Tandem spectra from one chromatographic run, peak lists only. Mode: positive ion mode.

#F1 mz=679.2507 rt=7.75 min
{"peakList": [[83.0836, 20], [178.1637, 20], [186.1258, 27], [195.1442, 23], [239.9286, 20], [254.9895, 32], [265.1794, 27], [268.1250, 20], [292.9994, 21], [314.2967, 20], [322.3294, 20], [337.1041, 564], [338.1048, 133], [339.1135, 32], [365.1360, 999], [366.1058, 31], [366.1396, 154], [367.1451, 41], [675.4272, 31], [675.4753, 46], [676.4454, 39], [677.4301, 59], [677.4783, 51]]}

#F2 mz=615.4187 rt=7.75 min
{"peakList": [[85.0617, 73], [117.0679, 118], [137.1299, 113], [138.0864, 73], [155.1054, 75], [161.1331, 81], [166.1300, 86], [221.1405, 78], [253.2672, 96], [275.1632, 86], [279.7887, 78], [281.2459, 101], [299.2646, 161], [315.1582, 73], [317.1755, 453], [318.1772, 317], [337.1000, 101], [369.2372, 118], [425.3448, 146], [426.3454, 118], [427.3596, 420], [428.3580, 224], [429.3418, 81], [474.3577, 86], [504.9227, 108], [565.3977, 75], [569.3453, 93], [597.5013, 164], [600.1658, 75], [611.8287, 83], [612.4499, 81], [613.3434, 141], [613.4069, 352], [613.4487, 294], [613.5287, 101], [615.4224, 999]]}

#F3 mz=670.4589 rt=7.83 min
{"peakList": [[117.0891, 105], [131.0721, 29], [167.1090, 31], [175.1304, 38], [189.1315, 29], [215.1416, 40], [233.1716, 43], [244.1657, 55], [273.1602, 29], [292.2225, 33], [302.2026, 37], [325.2057, 36], [345.0953, 43], [366.1293, 43], [390.2485, 31], [401.2350, 42], [486.3545, 33], [507.3233, 31], [561.3912, 29], [631.2968, 34], [633.3582, 30], [647.4815, 31], [654.4780, 32], [659.4725, 28], [660.4781, 28], [667.4177, 41], [667.4583, 98], [667.5039, 105], [667.6215, 31], [667.8901, 28], [667.9639, 28], [668.4263, 40], [668.4910, 66], [670.4565, 999]]}

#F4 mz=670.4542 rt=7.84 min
{"peakList": [[109.1035, 24], [117.0901, 110], [135.0977, 29], [159.0911, 25], [169.1062, 25], [175.1394, 43], [208.9324, 25], [215.1426, 52], [216.1226, 26], [233.1729, 60], [255.1526, 27], [260.1117, 23], [283.2471, 28], [310.2745, 26], [325.1920, 27], [353.2624, 32], [360.2446, 35], [365.1394, 50], [388.1620, 24], [447.2930, 28], [546.6771, 25], [560.9072, 27], [659.4485, 26], [665.5822, 37], [667.1887, 24], [667.3881, 44], [667.4579, 37], [667.5137, 130], [668.0015, 72], [668.4794, 95], [668.5184, 94], [670.4576, 999]]}

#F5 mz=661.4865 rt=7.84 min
{"peakList": [[81.0296, 97], [87.0412, 76], [89.0612, 90], [93.0706, 55], [99.0802, 118], [117.0889, 280], [175.1328, 354], [186.1019, 67], [186.1236, 329], [215.1417, 200], [223.1794, 94], [233.1771, 140], [234.1827, 134], [254.1513, 55], [273.1845, 146], [313.2072, 80], [337.1054, 192], [365.1422, 70], [373.2113, 56], [387.1609, 55], [389.2428, 108], [478.2777, 65], [545.3655, 70], [580.1566, 81], [621.4435, 58], [658.4253, 94], [658.4864, 76], [658.5195, 87], [659.4407, 254], [659.5126, 104], [661.4860, 999]]}

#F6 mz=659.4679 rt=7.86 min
{"peakList": [[81.0304, 383], [87.0462, 171], [99.0797, 243], [115.0737, 248], [117.0900, 979], [157.1039, 606], [173.1225, 223], [175.1358, 456], [186.1270, 968], [204.1268, 181], [215.1467, 709], [217.1136, 181], [233.1714, 212], [244.1599, 528], [255.1603, 217], [273.1866, 336], [273.6971, 176], [292.2198, 223], [302.2105, 243], [325.2261, 191], [333.1648, 181], [349.2578, 316], [365.1320, 186], [371.2466, 197], [389.2529, 243], [407.3123, 181], [505.3196, 176], [505.3491, 202], [545.3640, 197], [623.4448, 223], [642.4161, 197], [643.4080, 186], [656.4623, 285], [656.5565, 300], [657.4363, 642], [657.4891, 999]]}

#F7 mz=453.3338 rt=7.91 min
{"peakList": [[84.9962, 24], [95.0865, 60], [109.0970, 24], [125.1306, 29], [135.0815, 25], [140.0680, 32], [150.1360, 22], [161.1318, 35], [163.1513, 28], [175.1545, 63], [187.1404, 28], [188.1513, 29], [202.1260, 26], [203.1785, 37], [217.1613, 23], [241.1969, 29], [243.2054, 26], [253.1910, 26], [257.2189, 35], [269.2047, 35], [285.1992, 29], [297.2497, 23], [299.2492, 47], [315.2138, 23], [339.2696, 24], [367.9759, 32], [389.2846, 29], [395.3235, 32], [401.2202, 38], [427.3606, 74], [427.3919, 29], [433.3325, 28], [435.3208, 31], [451.2481, 28], [451.3400, 75], [453.3298, 999]]}

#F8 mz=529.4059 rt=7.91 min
{"peakList": [[93.0696, 22], [97.0987, 24], [99.0455, 21], [107.0851, 22], [124.1141, 22], [133.0880, 28], [135.1120, 23], [163.1138, 25], [180.0632, 29], [187.1511, 26], [189.1669, 77], [197.1878, 22], [201.1579, 21], [209.1516, 28], [214.9526, 25], [215.1271, 22], [245.1380, 21], [249.1852, 23], [279.2679, 23], [309.1956, 25], [337.2912, 26], [407.1767, 29], [409.3361, 21], [413.3644, 26], [416.2785, 25], [467.3497, 25], [469.9846, 41], [489.3739, 31], [509.2337, 32], [509.3690, 29], [512.4227, 34], [513.3520, 21], [526.6128, 26], [527.2682, 31], [527.3931, 44], [529.4062, 999]]}

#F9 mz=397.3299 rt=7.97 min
{"peakList": [[83.0474, 32], [83.0843, 33], [95.0861, 39], [139.0790, 22], [158.0765, 53], [159.1112, 35], [162.9847, 40], [165.1325, 42], [169.1108, 24], [184.1230, 29], [186.1362, 23], [199.0746, 27], [202.1195, 30], [202.1617, 27], [211.0969, 41], [213.0517, 37], [216.0450, 37], [228.2018, 23], [247.2419, 23], [255.2151, 31], [268.0172, 23], [275.2666, 22], [281.0843, 34], [284.0986, 33], [287.2546, 25], [297.1865, 38], [311.2755, 24], [333.8381, 33], [337.1154, 24], [339.1803, 22], [353.2474, 28], [353.8354, 24], [379.3028, 25], [393.3546, 42], [395.3651, 101], [397.3301, 999]]}

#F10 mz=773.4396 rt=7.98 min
{"peakList": [[337.0629, 25], [337.1042, 146], [459.3232, 999], [460.3283, 453], [461.3366, 75], [770.5424, 26], [771.5304, 30], [771.5726, 21]]}

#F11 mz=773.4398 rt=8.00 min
{"peakList": [[337.1032, 230], [338.1158, 24], [455.3537, 20], [459.2337, 23], [459.3228, 999], [460.2802, 41], [460.3260, 365], [461.3266, 62], [463.3305, 20], [477.3378, 34], [769.5358, 28], [771.5388, 21]]}

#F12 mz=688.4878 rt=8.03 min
{"peakList": [[81.0301, 187], [99.1119, 102], [115.0736, 124], [117.0899, 999], [159.1375, 129], [161.0983, 151], [175.1318, 490], [186.1221, 270], [191.1048, 135], [215.1421, 173], [233.1758, 360], [233.2010, 113], [244.1679, 506], [273.1783, 193], [287.1128, 99], [291.2111, 311], [335.2314, 96], [345.2124, 94], [349.2545, 146], [389.2508, 184], [445.3325, 105], [447.2992, 110], [497.2745, 124], [503.8464, 96], [506.4873, 110], [529.1863, 96], [685.4688, 253], [686.4302, 162], [686.5284, 151]]}

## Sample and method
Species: Homo sapiens
MS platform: maXis
Study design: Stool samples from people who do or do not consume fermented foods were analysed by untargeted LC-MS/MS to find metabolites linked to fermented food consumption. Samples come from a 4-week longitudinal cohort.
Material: feces
Study: Danone fermentation study
